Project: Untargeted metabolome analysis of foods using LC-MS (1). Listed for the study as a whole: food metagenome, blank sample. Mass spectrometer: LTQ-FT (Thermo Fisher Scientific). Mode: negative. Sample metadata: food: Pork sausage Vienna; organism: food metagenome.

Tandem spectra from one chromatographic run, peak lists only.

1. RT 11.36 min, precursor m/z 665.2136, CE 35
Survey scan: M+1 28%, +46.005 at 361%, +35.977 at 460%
strong (>30%): 485.2684 596.6448
medium (5-30%): 221.1100 323.1196 341.1987 407.2275 425.2497 528.6633 546.8101 548.6265 580.6805 590.6232 606.6398 626.7206 628.6379
weak (<5%): 262.8137 383.2119 618.9194

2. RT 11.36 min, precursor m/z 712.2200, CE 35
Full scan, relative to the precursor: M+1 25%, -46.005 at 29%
strong (>30%): 576.5738 586.8032 594.8083 596.8879 644.7663 654.6417 666.1628
medium (5-30%): 540.8169 578.5938 580.5649 584.4824 586.0309 628.6648 637.5071 638.6617 652.7083 674.7614 692.6063

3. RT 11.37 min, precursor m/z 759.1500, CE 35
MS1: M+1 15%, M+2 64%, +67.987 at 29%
strong (>30%): 441.1326 603.2400 701.2049 723.0059
medium (5-30%): 500.8203 712.8779
weak (<5%): 279.1493 398.9028 690.5730 700.5833

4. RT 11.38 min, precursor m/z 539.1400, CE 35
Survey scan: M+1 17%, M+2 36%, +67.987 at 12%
strong (>30%): 161.0106 178.9700 340.9962 383.1677 425.1393 503.2162
medium (5-30%): 221.0159 262.9586 281.0839 323.2084 402.8399 412.8029 424.5126 442.9756 454.9075 492.7281
weak (<5%): 484.8195

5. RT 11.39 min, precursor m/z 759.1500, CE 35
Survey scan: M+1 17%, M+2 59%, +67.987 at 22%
strong (>30%): 441.0715 603.2147 723.0740
medium (5-30%): 500.8821 560.7979 562.5992 662.6349 684.6006 701.1474 712.7164 729.7545
weak (<5%): 500.1385

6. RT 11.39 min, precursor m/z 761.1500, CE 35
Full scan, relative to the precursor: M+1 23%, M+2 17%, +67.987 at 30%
strong (>30%): 441.1868 443.1729 603.1541 604.2217 605.1668 692.5288 714.7126 722.9937 724.3837 725.2566
medium (5-30%): 442.1765 501.9021 560.9896 634.4730 644.7389 701.0579 702.4152 703.2580

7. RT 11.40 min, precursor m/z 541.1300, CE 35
strong (>30%): 160.9798 178.9699 280.9610 340.9761 383.1215 425.0159 426.0198 442.9092 503.1735 504.2144 505.0157
medium (5-30%): 221.0996 262.8953 342.0844 384.1906 427.1169 472.7043 494.7894

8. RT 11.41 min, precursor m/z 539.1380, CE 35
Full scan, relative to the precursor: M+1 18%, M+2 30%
strong (>30%): 160.9616 341.0021 383.2911 425.1354 443.0195 503.3275
medium (5-30%): 179.0055 221.1035 263.0247 281.0236 470.7015 492.8207 502.6817
weak (<5%): 323.0593

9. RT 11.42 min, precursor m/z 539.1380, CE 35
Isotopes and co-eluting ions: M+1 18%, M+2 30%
strong (>30%): 161.0262 341.0143 383.1692 425.0201 426.0923 472.8124 503.2250 504.1847
medium (5-30%): 162.0115 178.9444 221.0950 280.9567 282.1029 342.0372 384.2286 442.9290 443.9704 505.2211

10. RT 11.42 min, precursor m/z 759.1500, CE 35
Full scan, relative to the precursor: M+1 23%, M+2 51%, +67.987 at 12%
strong (>30%): 603.1835 723.0935
medium (5-30%): 440.8850 506.9795 566.5026 682.3632 692.0413 701.2067 741.4974
weak (<5%): 632.4531

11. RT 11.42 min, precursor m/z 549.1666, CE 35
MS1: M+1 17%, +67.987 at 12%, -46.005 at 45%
strong (>30%): 480.7028 490.7141 503.0768
medium (5-30%): 340.9692 432.8397 464.7551 474.8152 488.8533 510.8735 512.8621
weak (<5%): 266.8588 278.8206 286.8162 288.8845 412.6771 416.9280 422.5095 472.8052

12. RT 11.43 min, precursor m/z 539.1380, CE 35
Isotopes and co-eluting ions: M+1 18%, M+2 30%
strong (>30%): 161.0162 341.0085 383.1475 425.0410 503.1943
medium (5-30%): 179.0566 221.0421 280.9045 426.0527 442.8724 504.1733
weak (<5%): 262.9492 323.1000 341.9372 384.2806 485.0588

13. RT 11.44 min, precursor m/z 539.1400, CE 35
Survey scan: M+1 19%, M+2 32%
strong (>30%): 340.9810 425.1296 503.1902
medium (5-30%): 160.9201 179.0139 221.0512 262.9863 280.8828 383.2086 443.0399

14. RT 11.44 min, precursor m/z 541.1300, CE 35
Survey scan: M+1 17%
strong (>30%): 161.0336 341.0307 383.2067 425.0189 503.2236 504.2397
medium (5-30%): 161.9777 179.0045 221.1208 262.9565 280.9360 342.0199 384.2690 426.0500 442.9681 444.0350 472.6531 505.2425

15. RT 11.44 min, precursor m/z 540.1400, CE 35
strong (>30%): 160.9576 341.0175 425.0915 503.1334
medium (5-30%): 178.9929 221.0835 262.9370 280.8641 342.0856 383.1738 384.2000 426.1254 443.0188 504.2332
weak (<5%): 442.2558 444.0718

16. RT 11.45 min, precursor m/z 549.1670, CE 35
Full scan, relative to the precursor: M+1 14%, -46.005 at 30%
strong (>30%): 442.9649 464.7239 490.7337 503.2364
medium (5-30%): 161.0012 270.8646 284.8112 297.1827 340.9262 414.9562 416.2416 422.7054 432.9169 474.6752 488.6520 510.7797 513.3186 529.7091

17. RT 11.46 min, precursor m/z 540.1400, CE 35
strong (>30%): 341.0242 425.0366 503.2462
medium (5-30%): 161.0666 179.0427 221.0589 280.9170 383.1926 426.1575 442.9131 504.2970
weak (<5%): 262.8906 342.0444 443.9711

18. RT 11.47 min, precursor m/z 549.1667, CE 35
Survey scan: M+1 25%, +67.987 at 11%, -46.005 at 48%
strong (>30%): 464.6861 480.6669 490.7000 503.1019
medium (5-30%): 268.9274 282.9175 341.1849 442.8608 462.6750 474.8002 510.8552 512.7054
weak (<5%): 266.9323 270.8190 284.9677 416.7963 417.7263

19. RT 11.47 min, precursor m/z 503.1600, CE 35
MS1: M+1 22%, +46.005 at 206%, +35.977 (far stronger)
strong (>30%): 268.8486 323.1122
medium (5-30%): 178.9546 266.7930 270.7896 386.7389 444.7796
weak (<5%): 210.7858 341.1419 384.7057

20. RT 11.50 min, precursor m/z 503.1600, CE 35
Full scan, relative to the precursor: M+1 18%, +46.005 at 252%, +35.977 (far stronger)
strong (>30%): 323.1767
medium (5-30%): 179.0115 268.8911 270.9037
weak (<5%): 245.1448 266.7884 386.7412

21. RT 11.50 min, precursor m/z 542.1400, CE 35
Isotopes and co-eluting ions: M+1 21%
strong (>30%): 340.9764 425.0611 503.1971 504.2352
medium (5-30%): 160.9820 162.0185 178.9810 220.9688 280.9034 342.0919 383.1841 384.2054 426.0532 427.0756 442.8652 505.2346
weak (<5%): 444.0218 506.3555

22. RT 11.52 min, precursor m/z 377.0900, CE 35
strong (>30%): 161.0227 178.9511 280.8914 341.0603
medium (5-30%): 143.0602 221.0789 263.0357 323.0179

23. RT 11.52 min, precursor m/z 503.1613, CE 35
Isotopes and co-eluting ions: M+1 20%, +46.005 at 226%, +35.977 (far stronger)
strong (>30%): 323.1270
medium (5-30%): 268.8580 270.8114
weak (<5%): 179.0140 245.1123 266.8372 386.8604

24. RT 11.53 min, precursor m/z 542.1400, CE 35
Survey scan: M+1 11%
strong (>30%): 425.0063 503.1993
medium (5-30%): 160.9666 179.0230 220.9327 262.9461 280.9679 340.9744 383.1744 384.1989 426.0638 442.9178 504.1721 505.2098
weak (<5%): 341.9327 427.1415 443.9523 506.3275

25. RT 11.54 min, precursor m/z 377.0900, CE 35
strong (>30%): 161.0114 178.9386 280.9190 341.1297
medium (5-30%): 142.8708 221.0975 262.8794
weak (<5%): 112.8936 118.9316

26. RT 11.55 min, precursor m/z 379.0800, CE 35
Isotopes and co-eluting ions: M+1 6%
strong (>30%): 160.9484 178.9008 341.0615
medium (5-30%): 143.0525 162.0325 180.0268 221.0653 262.8508 280.9200 342.0890 343.2057
weak (<5%): 162.9508 222.0795 263.8766 281.9054

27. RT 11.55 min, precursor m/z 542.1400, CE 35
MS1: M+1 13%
strong (>30%): 425.0144 503.1774
medium (5-30%): 161.0750 178.9041 221.0885 280.8851 341.0256 383.2571 384.3383 426.1486 442.8308 443.9725 504.2564 505.2205
weak (<5%): 162.0960 263.0179 342.1031 444.9179

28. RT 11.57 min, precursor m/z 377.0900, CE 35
strong (>30%): 160.9211 179.0249 341.0797
medium (5-30%): 142.9641 221.0273 262.9158 280.8919
weak (<5%): 112.8801

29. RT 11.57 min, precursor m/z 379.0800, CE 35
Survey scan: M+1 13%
strong (>30%): 160.9945 178.9226
medium (5-30%): 143.0002 162.0114 221.0787 262.9644 280.8504 281.9121 341.0803 341.9995 343.1369
weak (<5%): 180.0058 263.9233 283.1040

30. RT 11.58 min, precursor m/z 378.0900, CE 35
strong (>30%): 160.9758 178.9749 341.0680
medium (5-30%): 142.9873 162.0182 179.9751 221.0724 222.0998 262.8353 264.0689 280.8763 281.9777 342.1268

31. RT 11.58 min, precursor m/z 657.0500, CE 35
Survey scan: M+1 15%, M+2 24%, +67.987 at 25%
strong (>30%): 539.1640 541.2337
medium (5-30%): 339.0720 499.1454 500.9783
weak (<5%): 336.9721 458.8614 582.8145 620.6050

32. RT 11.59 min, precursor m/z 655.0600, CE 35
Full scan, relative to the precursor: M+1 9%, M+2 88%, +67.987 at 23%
strong (>30%): 539.1323
medium (5-30%): 499.0551 619.0351
weak (<5%): 337.0471

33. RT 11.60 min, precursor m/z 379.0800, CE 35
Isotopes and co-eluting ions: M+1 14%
strong (>30%): 161.0326 178.9744 280.9204 341.1198
medium (5-30%): 142.9348 162.0463 179.9782 221.0837 262.9034 281.9792 342.0907 343.0226
weak (<5%): 118.9146 264.0741 322.9744

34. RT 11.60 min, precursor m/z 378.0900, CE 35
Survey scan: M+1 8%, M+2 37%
strong (>30%): 160.9972 162.0137 178.9567 341.1221 342.1363
medium (5-30%): 142.9672 179.9401 220.9583 222.1437 262.8871 263.9655 280.8866 281.9299

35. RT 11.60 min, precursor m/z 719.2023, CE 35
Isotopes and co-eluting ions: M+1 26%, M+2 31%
strong (>30%): 212.9289 214.9493 377.0684 518.9977 603.0158 680.8882 682.9962
medium (5-30%): 374.9870 462.9422 521.1624 545.4832 556.7673 557.8551 596.9474 620.6193 643.0707 659.1745 669.0225

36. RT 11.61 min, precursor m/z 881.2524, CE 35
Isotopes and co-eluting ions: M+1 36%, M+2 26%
strong (>30%): 375.9445 376.8754 681.0659 722.8072 724.8846 782.6476 845.1175
medium (5-30%): 338.7989 375.0672 482.9322 506.1610 538.1055 560.9717 584.5766 615.0563 674.4033 701.1548 723.4979

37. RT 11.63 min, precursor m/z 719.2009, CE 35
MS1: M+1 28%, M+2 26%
strong (>30%): 377.1762 561.1690
medium (5-30%): 214.8605 281.1454 375.0466 376.1922 399.0882 423.3543 459.0048 461.5035 545.2058 563.0165 650.8812 675.2166 680.4890 681.2410 683.2714 700.1179

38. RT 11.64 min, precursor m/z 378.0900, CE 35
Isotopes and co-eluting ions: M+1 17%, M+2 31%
strong (>30%): 160.9605 178.8904 341.1038 342.0588
medium (5-30%): 142.9649 162.0091 179.9807 221.0650 222.0360 262.8653 263.9946 280.8076 281.8866
weak (<5%): 322.8773

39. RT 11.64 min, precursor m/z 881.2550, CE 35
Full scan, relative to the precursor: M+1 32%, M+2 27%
strong (>30%): 375.0377 376.0381 377.1667 538.9506
medium (5-30%): 471.1955 501.1119 539.9767 560.3379 563.2567 620.7946 621.7228 723.3834 807.6741 821.4210 843.3791 845.1440 861.9911 863.3188

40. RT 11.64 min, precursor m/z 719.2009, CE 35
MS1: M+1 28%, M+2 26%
strong (>30%): 216.0208 217.0635 377.2758 378.9466 383.0889 443.4660 471.3560 603.0805 703.4603
medium (5-30%): 214.0285 301.9752 307.7703 437.2018 463.0175 521.0551 574.5490 676.6862 683.0025

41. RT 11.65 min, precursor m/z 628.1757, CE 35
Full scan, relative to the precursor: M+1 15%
strong (>30%): 286.0029
medium (5-30%): 284.0273 610.2075
weak (<5%): 196.1687 592.1671

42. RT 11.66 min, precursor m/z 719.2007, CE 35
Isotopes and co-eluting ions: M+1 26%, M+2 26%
strong (>30%): 377.2328
medium (5-30%): 280.8116 375.2120 376.4502 514.8888
weak (<5%): 203.8031 341.3327

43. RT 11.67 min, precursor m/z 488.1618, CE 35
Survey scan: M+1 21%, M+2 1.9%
strong (>30%): 146.0151

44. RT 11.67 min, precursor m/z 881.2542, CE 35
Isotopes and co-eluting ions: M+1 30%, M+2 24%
strong (>30%): 375.1396 376.0498 377.0961
medium (5-30%): 373.3596 539.3125 659.4034 845.3192
weak (<5%): 625.6414 722.2731 723.3068

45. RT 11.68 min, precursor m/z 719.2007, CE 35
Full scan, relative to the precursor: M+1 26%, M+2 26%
strong (>30%): 379.1000
medium (5-30%): 341.1935 463.9958 683.1286
weak (<5%): 377.2827 383.2553 574.0175

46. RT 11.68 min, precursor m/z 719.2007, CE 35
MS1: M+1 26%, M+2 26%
strong (>30%): 377.0723
medium (5-30%): 215.0571 378.0791 462.0437 503.1666 520.2514 557.1047 561.1014 594.3765 646.2366 684.4344
weak (<5%): 375.2690 383.3611 604.2719

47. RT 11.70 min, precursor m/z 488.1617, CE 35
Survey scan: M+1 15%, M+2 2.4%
strong (>30%): 146.0275
weak (<5%): 341.1438

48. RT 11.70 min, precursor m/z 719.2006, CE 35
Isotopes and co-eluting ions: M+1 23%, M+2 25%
strong (>30%): 379.2502
medium (5-30%): 216.2259 339.3698 383.1882 439.2789 463.9763 502.4302
weak (<5%): 574.2060

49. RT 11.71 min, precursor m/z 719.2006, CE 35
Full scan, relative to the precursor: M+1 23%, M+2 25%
strong (>30%): 216.0042 377.1550 513.3204 660.2581
medium (5-30%): 321.9369

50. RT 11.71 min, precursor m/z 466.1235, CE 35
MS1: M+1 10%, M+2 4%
strong (>30%): 430.1681 448.1017

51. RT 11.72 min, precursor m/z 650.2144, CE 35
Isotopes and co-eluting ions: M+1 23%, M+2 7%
strong (>30%): 341.0630 383.2798 425.1252 442.9461 503.0594
medium (5-30%): 220.9788 263.0786 280.9554 632.1663
weak (<5%): 308.2554 323.1910

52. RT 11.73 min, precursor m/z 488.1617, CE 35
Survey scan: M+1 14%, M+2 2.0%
strong (>30%): 145.9472

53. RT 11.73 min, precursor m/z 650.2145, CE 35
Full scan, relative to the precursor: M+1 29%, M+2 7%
strong (>30%): 340.9585 383.2429 424.9819 442.9897 503.0923
medium (5-30%): 221.0043 280.9547 632.0444
weak (<5%): 322.8808

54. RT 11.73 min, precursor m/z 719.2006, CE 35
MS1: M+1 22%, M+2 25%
strong (>30%): 377.0032
medium (5-30%): 215.8318 621.3583

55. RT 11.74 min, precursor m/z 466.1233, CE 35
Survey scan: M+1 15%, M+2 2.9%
strong (>30%): 352.2764 430.0401
medium (5-30%): 448.3530

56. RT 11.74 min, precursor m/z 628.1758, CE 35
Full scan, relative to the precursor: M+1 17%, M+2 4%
strong (>30%): 286.1611
medium (5-30%): 241.1138 256.1139 284.1838 328.0847 412.1096 466.1754 467.4157 470.3627 610.1620

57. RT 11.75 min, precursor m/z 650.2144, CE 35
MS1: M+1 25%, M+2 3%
strong (>30%): 340.9337 424.9756 443.1100 503.3509
medium (5-30%): 221.1775 263.0004 281.0139 383.2894 442.4161 502.7200 631.9836

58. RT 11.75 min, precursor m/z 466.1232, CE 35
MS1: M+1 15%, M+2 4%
strong (>30%): 166.0742 259.2988 305.2475 369.9610 430.1874

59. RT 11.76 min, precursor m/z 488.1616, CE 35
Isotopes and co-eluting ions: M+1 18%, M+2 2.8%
strong (>30%): 146.1373 146.9566
weak (<5%): 263.8047

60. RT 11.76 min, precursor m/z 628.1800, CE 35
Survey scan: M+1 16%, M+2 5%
strong (>30%): 284.0502 285.2168 286.1782 466.1308 610.2582
medium (5-30%): 467.1180
weak (<5%): 567.9214
